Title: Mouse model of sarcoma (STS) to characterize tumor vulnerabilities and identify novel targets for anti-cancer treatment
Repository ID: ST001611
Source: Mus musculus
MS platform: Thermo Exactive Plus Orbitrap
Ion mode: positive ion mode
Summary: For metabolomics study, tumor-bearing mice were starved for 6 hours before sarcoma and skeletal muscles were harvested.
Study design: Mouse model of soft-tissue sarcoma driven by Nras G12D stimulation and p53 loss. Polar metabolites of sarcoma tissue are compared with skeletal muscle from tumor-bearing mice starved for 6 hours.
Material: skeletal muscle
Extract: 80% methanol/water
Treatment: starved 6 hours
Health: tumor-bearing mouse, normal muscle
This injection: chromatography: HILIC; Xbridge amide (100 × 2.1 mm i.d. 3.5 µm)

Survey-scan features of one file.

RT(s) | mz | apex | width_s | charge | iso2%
448 | 263.061 | 5.0e5 | 8 | 1 | 18
448 | 588.111 | 4.5e5 | 5 | 1 | -
448 | 118.123 | 4.3e5 | 7 | - | -
448 | 86.096 | 3.4e5 | 11 | - | -
448 | 181.029 | 3.1e5 | 17 | - | -
448 | 267.110 | 2.9e5 | 6 | - | -
448 | 242.114 | 2.9e5 | 7 | - | -
448 | 101.071 | 2.6e5 | 20 | - | -
448 | 158.997 | 2.0e5 | 10 | - | -
448 | 142.086 | 2.0e5 | 7 | - | -
448 | 233.063 | 1.8e5 | 6 | - | -
448 | 267.138 | 1.8e5 | 6 | - | -
448 | 130.098 | 1.4e5 | 14 | - | -
448 | 72.080 | 1.4e5 | 6 | - | -
448 | 144.139 | 1.4e5 | 16 | - | -
448 | 469.047 | 1.1e5 | 7 | - | -
448 | 524.096 | 1.0e5 | 6 | - | -
448 | 102.968 | 1.0e5 | 16 | - | -
448 | 327.123 | 9.4e4 | 6 | - | -
448 | 254.081 | 9.2e4 | 5 | - | -
448 | 256.965 | 5.8e4 | 6 | - | -
448 | 235.170 | 5.7e4 | 30 | - | -
448 | 147.113 | 5.5e4 | 10 | - | -
448 | 72.079 | 4.7e4 | 6 | - | -
448 | 155.974 | 4.5e4 | 11 | - | -
448 | 311.146 | 4.3e4 | 5 | - | -
448 | 296.145 | 3.7e4 | 15 | - | -
448 | 206.067 | 2.6e4 | 5 | - | -
449 | 262.552 | 2.5e5 | 5 | - | -
449 | 143.019 | 2.5e5 | 7 | - | -
449 | 290.077 | 1.7e5 | 5 | - | -
449 | 221.042 | 1.6e5 | 6 | - | -
449 | 130.123 | 1.0e5 | 13 | - | -
449 | 358.074 | 1.0e5 | 5 | - | -
449 | 146.165 | 1.0e5 | 12 | - | -
449 | 244.080 | 8.7e4 | 6 | - | -
449 | 399.081 | 8.2e4 | 6 | - | -
449 | 459.103 | 8.2e4 | 5 | - | -
449 | 469.303 | 7.5e4 | 5 | - | -
449 | 156.042 | 6.6e4 | 6 | - | -
449 | 184.046 | 6.3e4 | 14 | - | -
449 | 143.995 | 5.7e4 | 17 | - | -
449 | 228.233 | 5.7e4 | 21 | - | -
449 | 339.060 | 5.4e4 | 5 | - | -
449 | 125.083 | 4.8e4 | 5 | - | -
449 | 127.039 | 4.3e4 | 12 | - | -
449 | 147.048 | 3.9e4 | 5 | - | -
449 | 152.057 | 3.7e4 | 17 | - | -
449 | 213.160 | 3.6e4 | 14 | - | -
449 | 354.286 | 3.3e4 | 10 | - | -
449 | 156.150 | 3.3e4 | 6 | - | -
449 | 163.060 | 3.1e4 | 6 | - | -
451 | 263.074 | 1.5e5 | 6 | - | -
451 | 143.036 | 1.2e5 | 16 | - | -
451 | 175.119 | 1.1e5 | 7 | - | -
451 | 277.090 | 1.0e5 | 5 | - | -
451 | 259.092 | 8.3e4 | 7 | - | -
451 | 319.141 | 7.5e4 | 6 | - | -
451 | 249.147 | 6.9e4 | 6 | - | -
451 | 344.164 | 6.6e4 | 7 | - | -
451 | 242.152 | 6.5e4 | 7 | - | -
451 | 148.133 | 6.5e4 | 11 | - | -
451 | 244.178 | 5.2e4 | 6 | - | -
451 | 161.030 | 5.0e4 | 8 | - | -
451 | 174.124 | 2.9e4 | 5 | - | -
452 | 328.057 | 4.4e5 | 5 | - | -
452 | 170.012 | 2.6e5 | 6 | - | -
452 | 115.087 | 1.9e5 | 9 | - | -
452 | 245.150 | 1.6e5 | 13 | - | -
452 | 176.056 | 1.6e5 | 5 | - | -
452 | 122.081 | 1.4e5 | 7 | - | -
452 | 181.109 | 9.8e4 | 12 | - | -
452 | 786.165 | 9.3e4 | 5 | - | -
452 | 418.158 | 9.0e4 | 9 | - | -
452 | 124.007 | 7.7e4 | 6 | - | -
452 | 110.071 | 7.0e4 | 12 | - | -
452 | 158.045 | 6.7e4 | 6 | - | -
452 | 177.007 | 5.4e4 | 10 | - | -
452 | 113.107 | 4.0e4 | 19 | - | -
452 | 112.979 | 3.3e4 | 8 | - | -
452 | 118.082 | 3.3e4 | 10 | - | -
452 | 164.074 | 2.8e4 | 6 | - | -
452 | 120.102 | 2.6e4 | 11 | - | -
452 | 111.067 | 2.5e4 | 6 | - | -
452 | 119.019 | 2.3e4 | 5 | - | -
453 | 158.013 | 5.3e5 | 16 | - | -
453 | 344.091 | 4.7e5 | 6 | 1 | -
453 | 666.133 | 3.5e5 | 5 | 1 | -
453 | 116.986 | 2.8e5 | 16 | - | -
453 | 349.100 | 2.4e5 | 4 | - | -
453 | 269.161 | 2.0e5 | 6 | - | -
453 | 288.065 | 1.8e5 | 6 | - | -
453 | 269.125 | 1.8e5 | 10 | - | -
453 | 148.097 | 1.6e5 | 11 | - | -
453 | 332.096 | 1.5e5 | 5 | - | -
453 | 125.108 | 1.5e5 | 14 | - | -
453 | 221.114 | 9.9e4 | 6 | - | -
453 | 326.066 | 9.9e4 | 5 | - | -
453 | 162.076 | 9.7e4 | 7 | - | -
453 | 124.087 | 9.2e4 | 16 | - | -
